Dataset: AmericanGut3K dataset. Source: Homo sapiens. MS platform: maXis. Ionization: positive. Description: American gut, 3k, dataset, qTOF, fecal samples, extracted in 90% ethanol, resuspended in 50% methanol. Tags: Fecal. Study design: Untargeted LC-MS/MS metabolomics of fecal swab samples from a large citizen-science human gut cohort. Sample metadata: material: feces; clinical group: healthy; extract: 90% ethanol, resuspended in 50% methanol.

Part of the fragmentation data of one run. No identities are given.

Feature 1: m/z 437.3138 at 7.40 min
# mass, abundance
89.061, 152
95.087, 48
98.986, 172
133.086, 287
152.062, 42
239.237, 53
283.264, 1000
284.265, 179
434.777, 103
435.369, 47

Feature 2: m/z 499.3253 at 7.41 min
# mass, abundance
133.088, 22
177.114, 17
199.171, 27
239.237, 19
261.255, 16
283.264, 269
441.332, 24
496.823, 21
497.350, 62
499.326, 1000

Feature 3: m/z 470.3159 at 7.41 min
# mass, abundance
85.103, 60
89.060, 86
166.096, 117
189.124, 59
239.236, 75
283.263, 1000
284.267, 309
327.721, 74
448.327, 81
470.317, 270

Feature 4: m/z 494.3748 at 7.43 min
# mass, abundance
177.115, 94
255.233, 1000
256.236, 376
281.257, 104
283.171, 98
283.261, 500
284.268, 96
309.284, 148
481.274, 89
494.372, 263

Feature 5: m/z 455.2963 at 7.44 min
# mass, abundance
97.104, 63
114.068, 65
135.117, 82
171.131, 77
175.154, 106
283.275, 130
307.064, 63
394.347, 58
452.289, 60
455.298, 1000

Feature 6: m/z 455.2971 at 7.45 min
# mass, abundance
89.061, 77
171.141, 71
191.192, 81
207.060, 77
239.241, 121
283.249, 121
291.222, 106
306.233, 96
395.332, 106
455.302, 1000

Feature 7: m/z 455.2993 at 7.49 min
# mass, abundance
89.061, 60
161.094, 76
175.147, 94
227.198, 68
231.206, 63
309.289, 144
347.241, 84
392.275, 113
453.155, 76
455.295, 1000

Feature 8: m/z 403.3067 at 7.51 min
# mass, abundance
120.082, 243
166.088, 137
283.263, 1000
284.265, 208

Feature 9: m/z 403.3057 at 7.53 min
# mass, abundance
120.080, 246
166.086, 259
283.264, 1000
284.270, 314

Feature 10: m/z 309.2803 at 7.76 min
# mass, abundance
81.068, 101
95.087, 139
96.071, 92
97.104, 54
163.150, 47
185.131, 54
247.244, 49
260.857, 67
270.280, 58
309.282, 1000

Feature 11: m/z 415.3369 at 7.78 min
# mass, abundance
111.114, 58
133.088, 57
193.105, 68
247.243, 57
275.786, 57
297.279, 109
309.282, 1000
310.286, 143
413.282, 61
413.395, 60

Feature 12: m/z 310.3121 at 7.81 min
# mass, abundance
114.091, 108
115.108, 96
117.087, 63
142.126, 85
165.166, 77
184.175, 89
200.863, 77
275.065, 61
308.298, 66
310.314, 1000

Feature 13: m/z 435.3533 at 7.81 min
# mass, abundance
98.984, 1000
116.995, 81
157.000, 89
162.907, 70
240.218, 108
273.218, 78
283.261, 73
311.176, 89
420.374, 65
433.317, 86

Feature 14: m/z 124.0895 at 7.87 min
# mass, abundance
81.070, 106
107.081, 53
124.087, 1000

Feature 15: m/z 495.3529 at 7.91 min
# mass, abundance
89.060, 136
133.085, 267
177.113, 224
221.140, 42
267.272, 55
311.294, 1000
312.298, 292

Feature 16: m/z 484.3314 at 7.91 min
# mass, abundance
89.060, 72
133.088, 71
155.106, 55
166.092, 137
214.170, 49
250.262, 48
267.271, 64
311.296, 1000
312.297, 97
482.359, 47

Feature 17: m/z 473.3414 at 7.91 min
# mass, abundance
89.060, 149
133.088, 150
171.137, 101
199.170, 76
227.208, 101
311.295, 1000
312.296, 146
313.302, 68
470.356, 61
471.327, 101

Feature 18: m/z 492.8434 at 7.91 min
# mass, abundance
89.059, 199
133.086, 146
171.137, 43
177.113, 87
199.167, 40
267.269, 71
297.280, 64
311.296, 1000
312.299, 243
313.302, 62

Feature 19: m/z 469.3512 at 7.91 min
# mass, abundance
81.069, 171
109.104, 175
133.087, 219
171.140, 314
177.104, 130
227.198, 279
311.293, 590
466.318, 162
467.326, 143
469.348, 1000

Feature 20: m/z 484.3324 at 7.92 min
# mass, abundance
177.113, 74
221.156, 45
267.268, 63
311.296, 1000
312.301, 234
481.357, 77

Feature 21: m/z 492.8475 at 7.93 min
# mass, abundance
89.059, 219
133.087, 130
155.104, 48
177.113, 46
221.139, 45
283.262, 55
297.284, 65
311.246, 41
311.295, 1000
312.297, 143

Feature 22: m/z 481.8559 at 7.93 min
# mass, abundance
89.060, 103
93.071, 55
109.106, 52
133.089, 107
171.141, 95
227.205, 92
282.987, 56
311.294, 1000
312.300, 270
463.401, 239

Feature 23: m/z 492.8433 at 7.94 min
# mass, abundance
81.072, 88
89.060, 215
133.084, 81
143.107, 53
177.115, 141
311.294, 1000
312.298, 94

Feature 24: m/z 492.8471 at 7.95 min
# mass, abundance
89.059, 220
117.089, 62
133.085, 304
155.101, 74
177.113, 138
221.144, 43
240.286, 41
311.293, 1000
312.301, 291

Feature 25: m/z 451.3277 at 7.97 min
# mass, abundance
89.061, 183
95.090, 67
131.069, 98
133.088, 372
175.098, 118
177.115, 212
183.173, 94
227.199, 96
311.294, 1000
312.293, 126

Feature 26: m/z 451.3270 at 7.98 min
# mass, abundance
87.044, 122
89.062, 131
133.088, 300
134.089, 68
155.101, 70
171.141, 109
177.112, 177
183.174, 95
311.295, 1000
312.300, 283

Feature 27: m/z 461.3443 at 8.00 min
# mass, abundance
99.102, 45
103.129, 45
127.115, 46
133.086, 70
267.269, 52
269.779, 50
283.266, 1000
284.265, 212
311.303, 171
459.356, 56

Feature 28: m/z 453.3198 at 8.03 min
# mass, abundance
133.086, 161
151.153, 62
175.134, 52
228.224, 83
246.044, 52
261.063, 62
267.265, 81
311.290, 135
451.293, 91
453.318, 1000

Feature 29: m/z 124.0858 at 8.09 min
# mass, abundance
123.057, 61
123.811, 31
124.042, 117
124.088, 1000
124.320, 33

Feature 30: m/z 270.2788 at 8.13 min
# mass, abundance
83.087, 69
137.063, 75
139.112, 98
227.252, 95
270.277, 1000

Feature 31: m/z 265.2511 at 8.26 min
# mass, abundance
83.088, 116
97.103, 62
99.078, 54
109.104, 73
135.117, 73
180.151, 64
201.129, 82
209.201, 99
247.243, 118
265.253, 1000

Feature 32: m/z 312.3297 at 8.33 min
# mass, abundance
81.061, 75
159.115, 78
270.251, 53
295.230, 65
312.328, 1000

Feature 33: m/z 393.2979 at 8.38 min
# mass, abundance
109.098, 150
111.114, 51
121.028, 42
141.162, 40
149.022, 153
149.134, 56
167.034, 59
170.996, 53
391.303, 53
393.298, 1000

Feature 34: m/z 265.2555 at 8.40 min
# mass, abundance
107.088, 101
121.100, 154
122.108, 96
125.098, 101
137.132, 96
150.141, 87
151.147, 116
177.174, 81
247.244, 200
265.255, 1000

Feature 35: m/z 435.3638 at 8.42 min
# mass, abundance
98.902, 76
98.984, 1000
116.996, 79
180.984, 83
191.107, 100
195.000, 106
197.008, 141
214.998, 81
229.002, 104
433.293, 128

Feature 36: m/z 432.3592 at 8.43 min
# mass, abundance
98.985, 1000
164.085, 239
164.985, 84
179.002, 128
180.982, 175
191.107, 159
198.994, 82
267.095, 95
283.263, 133
325.311, 95

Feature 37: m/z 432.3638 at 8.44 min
# mass, abundance
85.103, 82
98.985, 1000
109.104, 102
116.996, 196
151.075, 121
191.106, 236
205.133, 126
214.989, 110
325.319, 79
432.360, 450

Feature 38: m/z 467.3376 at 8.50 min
# mass, abundance
129.071, 123
133.077, 85
161.136, 89
195.117, 106
227.202, 102
262.108, 82
405.309, 92
464.385, 116
465.808, 89
467.331, 1000

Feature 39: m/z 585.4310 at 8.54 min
# mass, abundance
109.100, 200
215.135, 138
265.258, 118
283.265, 133
558.029, 116
582.402, 432
582.899, 253
583.406, 179
583.451, 268
585.436, 1000

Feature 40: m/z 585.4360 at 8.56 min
# mass, abundance
123.118, 110
175.133, 109
227.201, 222
283.262, 187
558.013, 262
582.408, 526
582.907, 238
583.426, 202
583.910, 139
585.434, 1000

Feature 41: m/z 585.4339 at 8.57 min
# mass, abundance
87.043, 135
95.088, 131
121.104, 180
215.127, 143
227.203, 474
283.267, 148
582.400, 261
582.900, 266
583.413, 163
585.436, 1000

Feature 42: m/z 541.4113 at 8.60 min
# mass, abundance
87.043, 146
125.135, 128
142.020, 163
227.203, 136
239.237, 109
247.239, 96
283.234, 142
283.271, 151
539.425, 123
541.407, 1000

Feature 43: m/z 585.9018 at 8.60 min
# mass, abundance
175.143, 135
199.178, 143
227.203, 1000
228.206, 201
255.232, 137
308.298, 164
558.013, 625
582.901, 178
583.400, 191
583.429, 183

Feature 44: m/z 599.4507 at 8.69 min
# mass, abundance
81.031, 102
87.044, 57
115.112, 65
117.090, 69
173.155, 61
185.134, 74
214.155, 50
231.197, 43
597.434, 747
599.448, 1000

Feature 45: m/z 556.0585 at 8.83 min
# mass, abundance
117.091, 105
227.201, 50
265.255, 97
266.253, 61
283.260, 62
553.406, 1000
554.410, 422

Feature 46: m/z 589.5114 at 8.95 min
# mass, abundance
135.119, 156
165.162, 202
245.224, 156
247.241, 237
263.235, 156
265.250, 198
283.265, 278
311.293, 1000
312.298, 166
587.549, 183

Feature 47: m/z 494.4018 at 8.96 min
# mass, abundance
87.046, 83
98.985, 1000
99.119, 109
146.954, 79
267.170, 231
268.172, 105
309.208, 62
435.364, 343
453.339, 86
461.727, 74

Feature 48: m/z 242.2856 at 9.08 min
# mass, abundance
85.102, 176
86.105, 56
136.124, 39
143.051, 39
215.146, 32
226.177, 42
242.283, 1000

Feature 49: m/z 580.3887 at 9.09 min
# mass, abundance
99.079, 203
115.077, 190
117.090, 320
175.136, 312
227.207, 221
233.174, 216
255.231, 359
310.312, 260
577.468, 208
580.386, 1000

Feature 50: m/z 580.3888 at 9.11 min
# mass, abundance
117.091, 217
175.138, 126
177.112, 124
215.156, 115
227.185, 151
244.170, 129
325.268, 102
560.496, 110
578.360, 137
580.388, 1000

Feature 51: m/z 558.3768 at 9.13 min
# mass, abundance
124.084, 636
135.124, 341
147.116, 288
151.145, 265
169.051, 333
177.117, 280
295.190, 258
501.466, 273
555.427, 386
558.370, 1000

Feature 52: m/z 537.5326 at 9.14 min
# mass, abundance
87.043, 174
255.239, 178
265.267, 277
281.293, 259
282.280, 1000
283.271, 221
283.289, 315
299.305, 246
517.499, 174
537.537, 751

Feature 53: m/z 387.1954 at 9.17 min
# mass, abundance
117.094, 101
226.229, 78
283.152, 229
319.320, 125
322.319, 81
339.349, 128
342.193, 87
385.253, 264
385.345, 246
387.198, 1000

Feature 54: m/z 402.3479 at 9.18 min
# mass, abundance
115.075, 103
117.072, 131
121.066, 110
136.052, 148
137.057, 199
149.061, 151
253.193, 113
400.327, 107
400.366, 141
402.348, 1000

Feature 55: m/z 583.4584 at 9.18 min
# mass, abundance
81.031, 105
95.085, 103
117.091, 85
175.135, 85
199.175, 80
296.264, 95
297.246, 105
558.014, 155
581.441, 528
583.454, 1000

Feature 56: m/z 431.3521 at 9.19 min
# mass, abundance
80.973, 56
98.984, 1000
161.146, 40
165.091, 87
167.071, 211
176.080, 58
179.069, 56
429.286, 53
429.370, 92
431.350, 570

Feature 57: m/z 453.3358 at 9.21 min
# mass, abundance
98.982, 271
134.025, 131
140.068, 117
155.144, 217
172.061, 100
187.038, 478
267.261, 103
283.188, 124
437.410, 120
453.334, 1000

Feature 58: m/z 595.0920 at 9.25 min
# mass, abundance
81.031, 388
117.093, 395
175.133, 245
233.176, 342
264.269, 1000
273.188, 251
310.311, 416
311.314, 248
576.561, 428
593.584, 230

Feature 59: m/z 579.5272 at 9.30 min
# mass, abundance
111.120, 357
171.144, 286
227.203, 336
265.255, 454
279.268, 576
280.270, 311
283.263, 1000
297.279, 471
576.418, 458
576.509, 454

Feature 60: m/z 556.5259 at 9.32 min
# mass, abundance
124.088, 327
135.120, 501
265.253, 1000
270.278, 363
271.264, 346
283.264, 541
517.496, 233
538.521, 537
554.430, 291
556.531, 935
